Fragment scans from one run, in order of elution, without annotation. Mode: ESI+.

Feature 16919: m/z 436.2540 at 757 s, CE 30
m/z 53.1908=31 | 80.3595=34 | 87.9782=36 | 101.2668=36 | 119.2800=47 | 149.0236=100 | 153.5198=40 | 167.0341=35 | 181.2949=32 | 275.6802=37.

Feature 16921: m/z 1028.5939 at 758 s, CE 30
m/z 119.0852=100 | 389.1479=16 | 499.4665=16 | 603.8986=14.

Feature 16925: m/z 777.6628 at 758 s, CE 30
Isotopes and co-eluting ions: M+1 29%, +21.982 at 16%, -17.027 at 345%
m/z 120.0099=35 | 122.0158=42 | 129.0517=36 | 151.9169=38 | 159.1053=36 | 176.0421=37 | 184.0725=100 | 184.9251=36 | 201.7995=38 | 206.1415=38 | 246.1970=34 | 323.1522=37 | 356.8082=34 | 371.7386=33 | 409.9035=36 | 420.3441=38 | 524.2429=33 | 704.2173=38.

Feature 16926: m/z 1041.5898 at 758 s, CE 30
m/z 110.8372=88 | 138.1465=100 | 152.6619=88 | 203.7006=95.

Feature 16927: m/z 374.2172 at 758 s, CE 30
m/z 52.3769=79 | 55.9152=81 | 64.2074=74 | 64.7618=83 | 75.2747=81 | 88.1123=100 | 170.4231=72 | 222.4459=92.

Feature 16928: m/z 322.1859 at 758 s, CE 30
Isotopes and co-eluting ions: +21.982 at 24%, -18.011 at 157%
m/z 53.1997=75 | 56.7086=84 | 60.6886=97 | 65.1511=84 | 65.9354=93 | 95.6252=80 | 304.6628=100.

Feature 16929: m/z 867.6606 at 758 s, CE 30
m/z 93.1627=16 | 102.1276=29 | 128.4806=17 | 184.0732=100 | 297.4613=17 | 312.5579=16.

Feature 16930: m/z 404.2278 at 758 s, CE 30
m/z 81.7632=79 | 113.5039=76 | 126.2501=100 | 130.6811=72 | 318.9200=100.

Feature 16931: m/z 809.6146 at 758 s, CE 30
m/z 86.0962=4 | 184.0731=100 | 185.0770=6 | 186.0779=4.

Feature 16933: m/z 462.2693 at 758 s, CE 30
m/z 57.0698=65 | 69.0696=30 | 71.0853=55 | 76.8785=26 | 83.0854=76 | 85.1013=41 | 97.1010=100 | 111.1165=62.

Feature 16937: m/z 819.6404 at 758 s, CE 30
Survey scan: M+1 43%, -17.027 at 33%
m/z 103.8678=6 | 146.9820=23 | 177.2219=5 | 184.0733=100 | 185.0757=7 | 260.0279=6 | 637.5186=13.

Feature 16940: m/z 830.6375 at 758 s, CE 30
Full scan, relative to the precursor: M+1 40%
m/z 184.0523=5 | 184.0730=100 | 772.5853=6.

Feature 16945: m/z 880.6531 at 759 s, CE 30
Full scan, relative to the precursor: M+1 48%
m/z 184.0732=100 | 822.6037=7.

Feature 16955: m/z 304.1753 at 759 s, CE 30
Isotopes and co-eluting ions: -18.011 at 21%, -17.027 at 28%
m/z 120.9525=100 | 122.8704=94 | 132.2643=96 | 203.8917=95.

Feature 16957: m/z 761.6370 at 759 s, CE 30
m/z 184.0732=100 | 185.0765=14.

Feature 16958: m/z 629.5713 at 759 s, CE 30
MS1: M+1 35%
m/z 68.8890=81 | 142.1490=100 | 152.8847=81 | 440.3281=91.

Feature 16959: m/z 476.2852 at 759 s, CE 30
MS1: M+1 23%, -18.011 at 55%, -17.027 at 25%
m/z 68.1188=100 | 68.4671=85 | 87.6191=84 | 101.9866=82 | 106.5626=76 | 293.1082=90.

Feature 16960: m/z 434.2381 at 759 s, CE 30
m/z 74.0961=100 | 89.1114=82 | 267.9230=88 | 332.8207=70.

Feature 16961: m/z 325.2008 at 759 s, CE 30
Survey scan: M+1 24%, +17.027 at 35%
m/z 70.8290=100 | 73.8725=94 | 73.8784=85 | 74.0968=89 | 74.9925=100 | 75.6939=93 | 112.3212=81 | 115.4505=90 | 210.3640=86.

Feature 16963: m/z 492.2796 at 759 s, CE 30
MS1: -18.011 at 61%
m/z 125.9383=72 | 156.1036=87 | 373.6992=98 | 429.0644=89 | 474.3941=100.

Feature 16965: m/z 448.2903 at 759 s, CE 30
m/z 57.0853=63 | 88.1120=100 | 93.5234=60 | 93.6233=54 | 129.7672=53.

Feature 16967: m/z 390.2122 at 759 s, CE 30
m/z 88.1119=19 | 137.4515=12 | 149.0234=100 | 152.6906=13 | 273.3454=12 | 316.7706=12.

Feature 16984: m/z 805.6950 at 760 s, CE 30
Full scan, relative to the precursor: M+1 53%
m/z 86.0964=4 | 184.0731=100.

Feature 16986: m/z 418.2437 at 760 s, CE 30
m/z 50.8729=89 | 66.1137=93 | 82.3474=79 | 97.0646=82 | 100.4981=82 | 106.2025=83 | 127.1786=96 | 131.0170=100 | 163.2948=87 | 203.2643=80 | 297.1996=80.

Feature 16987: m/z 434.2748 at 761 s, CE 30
m/z 60.9182=70 | 64.9082=62 | 88.1118=100 | 109.0639=69 | 115.8563=67 | 127.8810=64 | 135.8848=69 | 169.0453=70.

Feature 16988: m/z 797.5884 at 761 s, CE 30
m/z 86.0963=3 | 184.0731=100.

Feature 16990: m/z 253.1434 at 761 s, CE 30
m/z 51.0832=88 | 61.6604=100 | 63.9397=77 | 119.6145=83 | 150.8044=79 | 217.8477=95.

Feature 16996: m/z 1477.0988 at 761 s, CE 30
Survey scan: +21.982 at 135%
m/z 184.0735=100 | 570.5402=33 | 625.5192=31.

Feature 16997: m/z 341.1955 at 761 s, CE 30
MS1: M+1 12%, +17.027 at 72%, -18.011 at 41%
m/z 69.5607=82 | 79.8602=87 | 126.0246=85 | 251.4274=100 | 292.6519=90.

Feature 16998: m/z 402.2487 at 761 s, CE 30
m/z 86.8794=75 | 140.8747=72 | 194.0174=100 | 303.1234=83.

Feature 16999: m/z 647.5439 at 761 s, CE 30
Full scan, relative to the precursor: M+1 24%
m/z 214.0138=29 | 264.0884=26 | 318.1353=27 | 591.3989=100.

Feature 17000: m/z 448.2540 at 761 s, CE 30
m/z 88.1117=100 | 415.0338=57 | 433.2979=56 | 439.1170=65.

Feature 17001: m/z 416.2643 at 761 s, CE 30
m/z 59.6020=100 | 66.6137=85 | 73.6131=87 | 88.1119=99 | 89.9846=74 | 136.6532=80 | 209.4137=88.

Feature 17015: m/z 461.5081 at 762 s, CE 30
m/z 57.0697=100 | 58.9826=39 | 83.0854=46 | 85.1008=55 | 97.1009=57 | 111.1164=64 | 116.0735=44 | 370.7907=45.

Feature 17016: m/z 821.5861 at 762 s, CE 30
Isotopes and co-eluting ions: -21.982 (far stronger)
m/z 86.0962=3 | 184.0733=100.

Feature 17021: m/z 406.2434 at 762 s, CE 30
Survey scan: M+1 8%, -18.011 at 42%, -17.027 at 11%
m/z 82.3790=100 | 88.1117=88 | 89.7348=86 | 165.5256=76 | 187.9678=74 | 258.3662=81.

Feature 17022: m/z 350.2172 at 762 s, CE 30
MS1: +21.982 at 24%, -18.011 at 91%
m/z 52.2199=99 | 56.5040=91 | 69.4434=94 | 118.7125=100 | 262.5958=94.

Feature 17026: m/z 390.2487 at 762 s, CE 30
m/z 71.0852=20 | 107.1766=15 | 149.0226=100 | 153.2835=13.

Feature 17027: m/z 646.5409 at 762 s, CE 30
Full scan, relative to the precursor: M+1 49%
m/z 127.8808=90 | 145.0862=100 | 316.1699=91 | 340.3219=100 | 414.9225=97.

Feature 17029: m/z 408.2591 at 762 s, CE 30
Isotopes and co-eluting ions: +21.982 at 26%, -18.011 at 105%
m/z 93.5877=99 | 132.7022=89 | 346.0614=100.

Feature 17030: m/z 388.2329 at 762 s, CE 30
m/z 52.2445=41 | 61.2989=40 | 86.7127=45 | 88.1119=100 | 92.4856=38 | 101.7073=40 | 105.1636=44 | 292.1245=37.

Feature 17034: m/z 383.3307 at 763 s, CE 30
m/z 57.0835=19 | 93.6645=18 | 95.7479=19 | 159.1523=21 | 383.3334=100.

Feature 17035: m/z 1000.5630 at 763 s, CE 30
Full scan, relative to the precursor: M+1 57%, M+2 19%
m/z 119.0855=100 | 343.8676=28 | 657.0746=26 | 662.9341=29.

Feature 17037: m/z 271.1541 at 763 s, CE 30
m/z 52.8612=100 | 68.4857=80 | 69.9749=86 | 73.3084=88 | 88.5716=88 | 90.9305=79 | 110.2735=85 | 126.8544=78 | 237.6644=88 | 258.4785=98.

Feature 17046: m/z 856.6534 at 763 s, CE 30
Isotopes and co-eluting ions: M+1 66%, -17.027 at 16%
m/z 184.0731=100 | 798.5996=6 | 799.6061=3.

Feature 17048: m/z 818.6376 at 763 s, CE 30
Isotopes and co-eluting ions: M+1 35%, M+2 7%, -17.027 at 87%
m/z 184.0729=100 | 232.0487=6 | 273.7510=5 | 760.5839=8.

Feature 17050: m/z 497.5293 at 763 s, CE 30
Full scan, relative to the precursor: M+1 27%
m/z 177.0773=100.

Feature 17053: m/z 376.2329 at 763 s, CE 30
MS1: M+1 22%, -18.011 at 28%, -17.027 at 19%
m/z 201.2165=100.

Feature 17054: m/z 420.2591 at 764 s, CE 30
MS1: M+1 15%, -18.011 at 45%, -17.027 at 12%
m/z 65.7718=97 | 68.5250=100 | 82.3544=99 | 98.8168=98.

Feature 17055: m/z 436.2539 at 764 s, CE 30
m/z 60.9632=30 | 74.0960=46 | 108.9164=33 | 149.0237=100.

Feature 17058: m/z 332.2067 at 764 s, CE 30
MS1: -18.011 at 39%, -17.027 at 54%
m/z 60.7252=82 | 61.5687=87 | 117.4908=100 | 131.3239=77 | 169.0862=90 | 207.1179=86.

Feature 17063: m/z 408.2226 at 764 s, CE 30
m/z 65.0630=89 | 75.9247=80 | 162.0945=93 | 195.1237=100 | 221.2481=89 | 221.2740=91 | 291.8260=98 | 369.4385=87 | 378.9265=95.

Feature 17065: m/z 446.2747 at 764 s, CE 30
m/z 82.7045=58 | 88.1118=100 | 98.7079=71 | 100.0130=60 | 115.8413=56 | 124.7493=54 | 135.7403=59.

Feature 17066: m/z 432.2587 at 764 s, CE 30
m/z 88.1121=100 | 128.0114=39 | 153.0933=39 | 344.3137=36.

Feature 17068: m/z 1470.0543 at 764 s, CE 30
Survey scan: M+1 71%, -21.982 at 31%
m/z 184.0732=50 | 315.9264=44 | 390.7153=57 | 563.5073=77 | 625.5203=100 | 832.5308=51.

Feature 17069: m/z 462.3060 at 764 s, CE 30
m/z 88.1118=100 | 97.0645=84 | 177.1711=70 | 310.8543=75.

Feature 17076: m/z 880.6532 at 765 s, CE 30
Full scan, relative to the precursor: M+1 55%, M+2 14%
m/z 184.0731=100 | 822.5988=6.

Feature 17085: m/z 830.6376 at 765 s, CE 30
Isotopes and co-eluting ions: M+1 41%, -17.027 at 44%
m/z 159.0259=5 | 184.0734=100 | 618.8311=6 | 738.4280=6 | 772.5994=7.

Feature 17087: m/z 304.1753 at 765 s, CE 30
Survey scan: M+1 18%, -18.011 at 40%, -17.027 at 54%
m/z 77.5170=95 | 87.7777=88 | 89.1966=83 | 117.6401=94 | 142.0211=100 | 297.0772=100.

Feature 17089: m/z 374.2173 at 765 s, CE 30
m/z 52.2299=85 | 65.7217=81 | 66.6282=69 | 88.1116=90 | 171.1509=89 | 249.0608=100.

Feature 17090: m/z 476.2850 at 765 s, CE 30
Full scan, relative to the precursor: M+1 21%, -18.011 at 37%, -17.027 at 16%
m/z 81.7850=84 | 111.9078=86 | 115.4147=87 | 130.8825=100.

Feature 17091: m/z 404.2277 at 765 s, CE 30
m/z 55.6157=80 | 65.4011=76 | 88.1118=100 | 133.6490=100.

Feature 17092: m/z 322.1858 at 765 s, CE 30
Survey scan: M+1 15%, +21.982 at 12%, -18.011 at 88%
m/z 52.2242=100 | 94.7247=82 | 101.9349=91 | 105.1178=85 | 126.7806=84.

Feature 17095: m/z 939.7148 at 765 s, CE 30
m/z 115.0110=7 | 117.9732=7 | 148.8893=8 | 184.0733=100 | 285.1618=6 | 358.8646=8.

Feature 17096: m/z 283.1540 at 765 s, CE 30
m/z 64.9224=100 | 75.1813=82 | 101.6539=92 | 147.0997=88 | 259.9437=82.

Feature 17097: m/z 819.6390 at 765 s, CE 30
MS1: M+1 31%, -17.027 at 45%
m/z 86.0964=19 | 97.0749=6 | 146.9815=76 | 149.8222=6 | 179.8335=7 | 184.0730=100 | 615.5337=27 | 637.5195=84 | 761.5143=30.

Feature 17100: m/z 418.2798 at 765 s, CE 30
m/z 88.1123=100 | 130.4000=77 | 187.8965=86 | 375.1873=84.

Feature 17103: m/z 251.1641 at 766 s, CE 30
m/z 82.8802=99 | 105.1426=100 | 143.0659=85 | 192.7898=93.

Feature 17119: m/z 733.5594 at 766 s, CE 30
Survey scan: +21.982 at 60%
m/z 184.0732=100 | 185.0778=4 | 271.1172=4 | 421.3308=5 | 596.1195=5.

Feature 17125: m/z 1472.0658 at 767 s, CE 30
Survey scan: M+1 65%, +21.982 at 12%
m/z 340.1779=28 | 408.7656=32 | 463.7411=30 | 464.9160=31 | 486.9490=34 | 553.3513=26 | 563.5042=100 | 564.5051=39 | 627.5344=89 | 628.5339=70 | 1336.2426=34.

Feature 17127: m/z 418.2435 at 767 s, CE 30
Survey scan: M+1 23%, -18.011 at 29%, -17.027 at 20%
m/z 88.1118=100 | 296.9839=90.

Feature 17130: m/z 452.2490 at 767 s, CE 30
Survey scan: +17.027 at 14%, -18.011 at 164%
m/z 52.8051=83 | 54.8657=73 | 74.8593=75 | 80.5927=87 | 133.0854=100 | 167.7710=80.

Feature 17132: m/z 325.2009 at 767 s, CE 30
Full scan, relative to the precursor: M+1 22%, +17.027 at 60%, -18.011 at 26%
m/z 55.9521=90 | 66.3842=93 | 82.7740=100 | 84.0334=93 | 103.7587=89 | 119.5830=82.

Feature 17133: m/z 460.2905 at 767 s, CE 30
m/z 88.1116=100 | 92.1120=78 | 159.0658=99 | 164.0767=86 | 202.9096=78 | 294.2772=80 | 375.2887=90 | 444.1148=94.

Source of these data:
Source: Caenorhabditis elegans
Acquired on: Thermo Orbitrap ID-X Tribrid
Sample: genotype: wild type; material: whole worms (day 1 adults); method: positive mode lipidomics, C18; time: day 1 adult; medium: NGM plates with OP50, 51 mM NaCl; chromatography: Reversed phase; Thermo Accucore Vanquish C18+ UHPLC (100 x 2.1mm, 1.5um)
Dataset: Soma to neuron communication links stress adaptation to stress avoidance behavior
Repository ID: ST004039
